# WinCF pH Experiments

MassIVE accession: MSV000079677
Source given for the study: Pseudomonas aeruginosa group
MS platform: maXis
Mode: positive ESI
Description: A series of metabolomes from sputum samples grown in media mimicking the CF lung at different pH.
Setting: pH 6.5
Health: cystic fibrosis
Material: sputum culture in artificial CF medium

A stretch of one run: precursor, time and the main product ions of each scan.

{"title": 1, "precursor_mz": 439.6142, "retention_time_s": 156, "masses": [86.095,112.054,126.068,136.062,137.063,139.099,152.052,213.125,216.089,217.102,229.978,231.122,272.035,286.164,327.039,332.081,349.138,355.162,361.245,373.122,393.115,412.046], "heights": [93,88,73,999,131,106,195,71,274,73,76,84,80,88,80,76,83,84,84,90,81,81]}

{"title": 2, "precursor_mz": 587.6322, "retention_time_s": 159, "masses": [112.051,126.069,132.988,136.063,137.066,138.053,152.057,154.059,207.075,216.087,228.065,232.082,233.085,290.054,305.060,318.124,332.079,385.088,412.103,492.063,509.265,528.270], "heights": [891,262,129,821,260,127,705,154,131,999,141,256,127,127,125,135,137,135,137,129,131,160]}

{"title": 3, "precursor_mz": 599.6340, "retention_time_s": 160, "masses": [112.051,136.061,137.060,152.056,186.077,192.076,216.086,238.070,328.176,329.152,338.109,357.124,366.135,379.670,388.019,412.034,413.108,487.754,492.075,502.304,512.738,526.271], "heights": [312,999,175,491,118,118,364,137,116,118,116,125,127,125,132,132,123,150,125,125,130,137]}

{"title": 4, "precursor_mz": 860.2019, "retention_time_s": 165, "masses": [112.052,134.031,136.062,161.056,193.028,204.086,207.080,208.079,216.113,225.097,305.052,305.093,361.922,403.034,403.149,425.077,483.072,527.261,529.138,530.131,554.900,629.238], "heights": [268,132,999,171,132,144,122,122,140,114,211,120,124,118,132,173,120,165,118,116,116,136]}

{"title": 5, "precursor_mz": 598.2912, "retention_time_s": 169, "masses": [99.043,120.083,136.066,137.064,152.057,171.117,186.074,227.064,299.136,350.186,428.203,428.696,429.200,437.189,438.129,456.713,513.236,513.740,514.747,527.092,547.763,553.692], "heights": [171,137,231,147,356,164,156,142,154,137,397,169,142,135,140,161,999,310,154,137,197,147]}

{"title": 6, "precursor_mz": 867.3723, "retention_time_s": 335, "masses": [103.055,149.015,220.129,265.158,304.236,400.126,410.458,420.979,423.225,437.189,437.260,453.168,454.168,454.710,455.168,493.787,517.317,527.604,574.307,603.545,621.048,635.192], "heights": [120,110,118,118,136,108,120,108,108,187,120,999,140,136,120,114,104,116,110,116,108,112]}

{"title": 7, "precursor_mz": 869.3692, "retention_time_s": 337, "masses": [202.082,239.083,251.167,261.156,315.178,320.134,437.077,437.193,438.195,439.197,450.967,453.168,454.170,455.007,455.164,456.164,456.267,490.242,546.927,579.153,591.082,623.161], "heights": [171,119,128,132,128,144,166,682,308,251,128,999,258,121,310,263,119,128,132,137,132,123]}

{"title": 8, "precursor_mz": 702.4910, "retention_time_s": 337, "masses": [82.009,105.068,111.008,142.937,171.134,182.083,184.076,185.107,277.207,282.745,286.279,288.291,289.293,290.299,291.149,311.119,349.093,415.216,437.194,442.906,500.284,698.412], "heights": [80,79,74,84,85,87,99,71,75,74,113,999,238,76,75,84,91,72,243,77,89,76]}

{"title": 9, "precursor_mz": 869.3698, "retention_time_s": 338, "masses": [209.114,218.120,335.039,335.316,394.799,437.193,437.297,437.848,438.197,451.794,453.165,454.167,471.115,511.276,514.234,525.086,606.095,642.673,644.938,646.003,745.248,801.683], "heights": [119,131,151,121,151,902,129,166,218,151,999,426,131,126,131,129,124,124,124,131,121,181]}

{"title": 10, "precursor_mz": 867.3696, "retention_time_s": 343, "masses": [162.048,217.088,235.092,254.204,279.137,315.193,363.202,418.240,426.282,437.188,438.208,453.166,454.173,455.168,465.009,506.238,568.810,605.541,606.550,622.308,703.154,773.945], "heights": [159,144,156,132,195,147,144,149,166,303,178,999,213,274,139,137,147,286,151,144,166,134]}

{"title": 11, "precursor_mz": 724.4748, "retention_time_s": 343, "masses": [85.992,95.083,109.065,130.960,141.151,158.960,231.099,247.201,301.069,301.142,310.265,351.046,437.193,438.195,443.028,453.168,460.545,472.091,478.992,533.075,605.059,648.234], "heights": [109,109,104,100,110,112,100,104,105,95,110,93,999,373,97,152,98,95,114,97,98,143]}

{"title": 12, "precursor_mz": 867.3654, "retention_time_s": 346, "masses": [106.047,220.811,237.148,327.215,341.293,383.226,395.234,437.191,453.166,453.218,454.173,455.173,456.169,461.180,465.197,489.696,544.011,548.927,565.547,610.861,651.984,701.936], "heights": [129,126,131,133,122,140,151,532,999,135,298,381,131,126,138,147,126,124,122,135,129,133]}

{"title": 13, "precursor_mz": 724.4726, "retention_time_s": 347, "masses": [137.060,176.081,185.121,207.249,239.160,291.237,357.214,401.251,415.219,437.192,438.193,439.204,440.199,451.025,455.163,513.120,551.174,555.110,584.253,611.037,615.527,695.247], "heights": [64,67,117,70,69,63,79,67,68,999,168,67,65,73,86,82,69,70,64,95,65,79]}

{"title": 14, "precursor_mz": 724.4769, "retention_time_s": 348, "masses": [173.135,260.880,293.171,295.227,307.152,310.320,317.203,335.094,380.255,395.052,415.210,426.955,436.267,437.192,438.198,439.197,458.878,505.146,508.982,531.034,586.312,623.146], "heights": [57,66,75,60,69,66,62,56,62,72,61,60,67,999,234,183,56,57,63,60,61,60]}

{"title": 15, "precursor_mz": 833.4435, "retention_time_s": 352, "masses": [86.096,162.042,184.072,242.235,277.972,306.866,342.197,365.189,402.195,419.229,419.254,437.193,437.260,438.197,442.166,489.067,491.060,515.821,526.179,551.117,798.129,831.696], "heights": [81,87,436,89,93,82,106,89,82,79,110,999,87,383,112,89,96,100,93,163,79,132]}

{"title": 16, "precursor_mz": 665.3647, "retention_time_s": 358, "masses": [124.937,166.083,176.063,248.136,251.725,284.338,287.147,303.120,303.148,377.944,390.090,437.194,437.243,438.195,438.232,439.149,454.527,457.273,460.949,473.123,481.265,551.114], "heights": [97,116,101,99,114,133,114,125,135,103,114,999,159,148,148,112,99,118,109,105,101,103]}

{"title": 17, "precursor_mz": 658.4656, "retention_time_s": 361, "masses": [128.102,164.922,203.016,211.024,231.007,243.098,244.261,245.179,245.263,245.921,246.087,246.807,281.142,296.889,317.196,374.705,437.196,464.147,496.312,567.326,599.272,624.436], "heights": [90,99,148,89,117,112,999,103,139,89,94,89,175,123,96,89,257,108,119,125,94,90]}

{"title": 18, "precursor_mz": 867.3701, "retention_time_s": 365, "masses": [95.085,109.098,126.054,281.139,283.731,291.250,359.230,419.833,431.840,437.192,438.193,449.291,453.167,454.171,454.269,455.166,468.998,533.027,601.507,605.533,690.089,785.170], "heights": [50,54,47,49,46,43,51,45,54,285,73,51,999,336,54,90,67,46,43,47,43,44]}

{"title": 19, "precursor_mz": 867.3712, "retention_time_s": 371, "masses": [119.084,323.793,415.221,437.196,438.194,453.167,454.168,455.168,456.164,606.549], "heights": [33,22,20,50,30,999,279,107,26,32]}

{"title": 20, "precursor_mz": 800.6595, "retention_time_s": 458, "masses": [104.106,123.117,140.147,145.050,183.833,184.073,185.074,219.178,282.273,283.290,338.340,383.179,395.246,501.280,508.542,590.583,602.594,605.551,620.594,659.604,661.658,782.643], "heights": [45,49,41,43,42,999,93,42,46,67,53,45,43,45,42,69,125,60,143,60,43,47]}

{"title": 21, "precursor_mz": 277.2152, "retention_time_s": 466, "masses": [93.074,95.056,107.095,109.100,112.047,121.029,121.068,133.100,149.023,150.024,154.071,157.108,167.004,176.119,177.075,185.088,188.108,201.046,208.092,260.152,261.099,265.825], "heights": [145,92,79,82,87,387,117,100,999,92,91,104,77,87,72,81,82,97,87,92,92,77]}

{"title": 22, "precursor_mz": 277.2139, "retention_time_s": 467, "masses": [95.085,105.066,106.073,107.087,108.940,121.030,121.081,131.087,137.125,149.022,149.100,150.028,161.047,174.054,176.147,179.106,196.058,201.045,208.135,238.082,260.129,277.217], "heights": [129,108,114,116,102,225,100,102,92,999,110,196,94,100,100,129,129,143,104,114,127,159]}

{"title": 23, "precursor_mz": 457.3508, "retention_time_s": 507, "masses": [86.099,98.098,107.085,118.081,132.102,156.138,174.151,195.149,199.053,200.073,248.186,261.192,264.999,279.183,283.323,325.307,326.312,336.135,342.304,454.495,455.512,457.351], "heights": [147,156,135,133,141,112,207,116,118,126,110,137,124,108,112,189,178,137,108,122,128,999]}

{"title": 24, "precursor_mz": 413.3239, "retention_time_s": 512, "masses": [81.071,107.054,116.053,119.083,125.007,125.057,132.045,135.084,166.170,179.181,181.089,181.158,200.084,215.144,217.102,225.225,234.200,243.080,263.120,264.268,359.314,413.323], "heights": [160,72,65,68,92,83,86,65,74,67,80,94,68,80,132,67,68,73,80,79,73,999]}

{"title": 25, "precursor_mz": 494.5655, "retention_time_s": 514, "masses": [105.068,109.100,120.092,121.098,123.118,133.093,137.095,150.070,152.130,178.126,179.075,193.105,226.157,240.262,270.316,281.242,299.281,352.030,376.223,397.747,468.362,494.566], "heights": [106,136,108,120,106,142,113,94,99,126,103,103,120,96,108,87,113,92,96,129,87,999]}

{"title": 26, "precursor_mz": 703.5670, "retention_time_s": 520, "masses": [95.091,118.042,126.052,131.115,135.117,151.868,177.109,184.073,185.076,325.275,339.290,340.294,341.319,364.259,561.520,564.538,565.539,565.633,659.287,660.291,661.290,703.568], "heights": [68,43,49,43,69,49,56,999,58,44,157,114,65,99,60,125,52,44,528,291,57,44]}

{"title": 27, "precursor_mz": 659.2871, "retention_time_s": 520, "masses": [119.086,124.087,133.064,147.129,215.109,219.178,264.268,307.190,323.190,323.247,330.170,363.272,379.261,470.438,502.496,520.507,521.503,582.248,583.251,638.285,639.309,659.285], "heights": [166,104,181,121,113,128,141,114,104,118,109,104,128,104,154,399,133,146,104,114,126,999]}

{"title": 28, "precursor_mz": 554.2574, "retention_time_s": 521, "masses": [85.102,101.071,109.103,118.082,119.085,121.098,184.070,187.070,228.122,258.278,263.119,264.274,265.155,285.009,311.298,405.331,419.187,508.542,551.370,551.496,551.618,554.255], "heights": [177,135,165,145,143,148,143,145,167,135,155,251,138,148,133,162,172,180,145,135,199,999]}

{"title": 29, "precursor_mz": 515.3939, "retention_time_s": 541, "masses": [83.048,95.085,118.088,140.064,149.047,172.119,183.171,184.070,195.182,199.163,211.047,238.230,263.207,263.255,314.917,332.240,333.328,381.337,473.275,476.281,478.326,515.393], "heights": [139,146,146,258,148,137,130,132,197,123,141,128,143,139,123,132,125,125,128,132,130,999]}

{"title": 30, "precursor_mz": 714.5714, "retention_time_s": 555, "masses": [89.061,95.091,161.113,184.073,185.078,219.222,230.166,249.149,271.269,282.278,286.350,337.270,338.278,344.146,353.277,385.232,575.502,576.499,577.517,578.524,675.267,714.570], "heights": [100,87,139,826,98,91,88,96,128,173,88,92,90,91,136,91,244,143,999,144,286,90]}

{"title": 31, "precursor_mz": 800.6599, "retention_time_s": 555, "masses": [59.947,124.997,184.073,185.075,252.268,264.269,265.273,282.275,283.261,283.996,590.579,591.598,602.586,603.585,604.603,620.598,621.603,782.647,783.662,785.632], "heights": [24,21,999,56,65,239,53,33,25,40,58,26,204,103,44,85,67,61,43,22]}

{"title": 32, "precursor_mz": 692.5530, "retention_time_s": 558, "masses": [111.113,155.101,184.072,189.109,280.143,290.081,308.212,323.146,331.132,333.273,334.231,335.253,351.243,363.273,381.304,466.544,549.486,550.487,551.504,552.547,597.219,653.281], "heights": [75,67,999,74,81,74,69,74,69,92,69,105,74,69,84,79,218,222,159,75,138,85]}

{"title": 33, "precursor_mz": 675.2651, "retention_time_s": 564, "masses": [101.075,118.090,123.113,149.020,166.088,247.204,259.242,275.162,278.287,304.798,332.283,407.141,408.142,409.149,410.144,425.146,543.156,599.312,655.279,656.274,673.615,675.265], "heights": [103,96,93,96,103,87,107,99,98,89,92,400,155,98,122,99,95,88,251,88,92,999]}

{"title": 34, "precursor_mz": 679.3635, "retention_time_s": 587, "masses": [159.077,213.164,215.142,223.052,231.076,271.204,279.115,280.117,335.177,336.178,397.055,453.125,454.128,509.185,510.188,511.188,565.249,566.255,621.311,622.310,623.318,643.287], "heights": [89,124,186,183,99,307,354,130,375,123,99,170,81,999,247,90,662,341,782,342,149,219]}

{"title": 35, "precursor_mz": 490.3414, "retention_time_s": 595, "masses": [105.073,107.088,120.080,124.085,189.137,210.196,249.067,270.319,305.130,305.336,306.133,361.193,362.196,363.208,417.118,417.255,418.253,429.868,443.349,473.317,474.318,487.529], "heights": [62,53,87,79,58,57,161,73,432,52,156,999,340,67,62,245,108,52,52,108,67,63]}

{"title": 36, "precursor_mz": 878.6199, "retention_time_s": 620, "masses": [177.128,184.073,185.078,252.269,260.181,264.269,267.995,305.986,311.310,482.527,518.490,519.495,520.499,522.598,523.599,536.505,537.514,538.600,698.565,860.605,861.617,874.719], "heights": [137,999,130,219,146,413,152,161,159,226,306,282,133,239,191,502,228,167,200,241,133,156]}

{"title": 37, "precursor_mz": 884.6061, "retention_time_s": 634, "masses": [131.869,184.071,218.096,218.143,220.115,225.133,255.235,284.003,305.982,349.317,453.198,486.149,544.090,556.583,748.372,867.006,868.745,880.762,881.612,881.736,882.505,884.607], "heights": [71,128,70,134,69,102,69,63,179,68,65,63,63,74,65,64,77,90,83,75,103,999]}

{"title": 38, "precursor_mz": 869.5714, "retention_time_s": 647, "masses": [60.061,124.086,148.087,149.074,150.065,165.113,165.142,166.093,167.099,184.072,203.132,204.119,205.106,207.123,208.109,208.125,209.104,209.135,606.560,607.401,664.455,810.629], "heights": [47,65,76,80,68,159,50,51,46,48,55,79,46,999,178,141,99,71,60,59,56,55]}

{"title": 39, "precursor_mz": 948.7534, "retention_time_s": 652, "masses": [124.092,168.066,281.166,284.171,285.134,286.181,286.306,288.122,288.196,288.287,289.179,289.210,291.233,551.318,552.333,607.398,608.396,609.401,663.455,664.454,665.460,685.438], "heights": [178,160,145,166,382,584,277,152,537,244,227,155,157,199,157,293,394,164,999,518,164,314]}

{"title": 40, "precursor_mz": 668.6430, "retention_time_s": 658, "masses": [137.155,149.137,252.267,253.270,264.268,265.272,282.279,302.331,366.368,384.388,439.211,440.204,496.267,497.271,552.334,553.340,618.620,630.606,631.617,648.628,649.626,666.593], "heights": [49,46,219,97,999,157,253,47,51,52,55,115,102,77,59,84,60,136,64,46,78,52]}

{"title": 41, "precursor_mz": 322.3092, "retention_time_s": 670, "masses": [84.045,91.052,93.070,97.050,98.983,107.091,121.098,133.100,134.099,138.098,153.029,199.092,215.144,222.181,236.099,247.160,257.217,279.771,282.323,318.809,320.310,322.307], "heights": [83,178,100,91,86,94,88,80,93,84,88,102,104,80,93,90,80,123,102,78,81,999]}

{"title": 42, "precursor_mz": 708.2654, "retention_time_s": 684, "masses": [125.001,125.130,165.121,184.073,221.147,286.312,333.062,333.107,433.151,611.176,652.214,653.206,667.238,668.243,669.236,669.334,670.244,671.240,685.245,687.245,706.465,708.268], "heights": [34,65,34,120,34,42,34,37,39,39,43,37,999,387,525,38,138,49,63,38,40,63]}

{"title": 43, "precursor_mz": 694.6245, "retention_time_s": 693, "masses": [101.071,111.091,117.089,149.129,157.133,206.934,214.252,227.198,284.292,327.282,386.364,454.487,461.409,482.520,551.517,553.523,596.490,599.485,651.540,690.797,691.776,694.623], "heights": [202,141,144,141,154,136,141,141,154,141,151,136,139,156,324,141,168,139,146,234,185,999]}

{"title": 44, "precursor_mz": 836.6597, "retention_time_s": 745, "masses": [89.062,164.007,184.073,184.108,185.076,235.242,260.217,283.274,323.323,415.055,416.027,494.562,510.583,521.523,525.972,550.551,554.869,656.582,656.633,661.614,724.681,836.663], "heights": [87,74,240,80,143,90,90,79,99,74,76,74,74,93,92,82,92,74,76,76,74,999]}

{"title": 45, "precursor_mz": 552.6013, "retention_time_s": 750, "masses": [100.074,101.068,110.103,162.102,169.919,221.186,254.284,255.286,268.302,270.280,271.284,282.317,283.262,283.321,298.310,311.291,464.518,478.533,492.563,533.627,534.558,550.624], "heights": [131,244,147,133,139,129,254,276,151,351,129,319,238,149,172,287,204,127,264,129,155,999]}

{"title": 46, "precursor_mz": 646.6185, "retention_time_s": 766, "masses": [97.099,110.063,121.107,164.113,165.100,175.093,252.266,262.252,264.266,265.270,277.233,282.276,292.310,325.272,373.355,536.573,536.608,587.491,628.588,643.523,644.517,644.607], "heights": [120,103,107,107,132,107,325,100,999,256,110,428,103,115,100,160,105,117,107,155,180,155]}

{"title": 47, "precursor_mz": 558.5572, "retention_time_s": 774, "masses": [86.095,102.092,122.023,137.129,157.086,179.101,215.124,233.188,242.749,269.321,287.309,289.297,298.319,306.278,371.189,398.394,449.406,539.528,555.359,555.570,556.576,558.565], "heights": [367,455,478,478,448,419,367,624,375,500,419,411,602,441,382,404,397,514,455,389,492,999]}

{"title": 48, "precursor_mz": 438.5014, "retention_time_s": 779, "masses": [85.104,101.070,106.057,106.073,107.095,109.098,112.113,133.059,149.023,149.097,150.066,222.128,253.251,260.172,268.300,284.291,289.287,303.987,312.330,392.314,393.356,438.503], "heights": [132,108,106,110,126,108,128,104,90,106,94,112,110,122,260,92,112,114,104,92,98,999]}

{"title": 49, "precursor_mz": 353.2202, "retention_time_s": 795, "masses": [106.071,107.059,124.085,125.083,131.059,144.984,148.087,149.087,149.123,171.119,172.088,175.076,181.076,189.114,213.117,216.084,230.140,231.142,254.134,255.129,296.153,310.348], "heights": [86,206,302,85,162,106,810,180,108,85,276,148,89,142,145,114,999,235,91,112,89,85]}
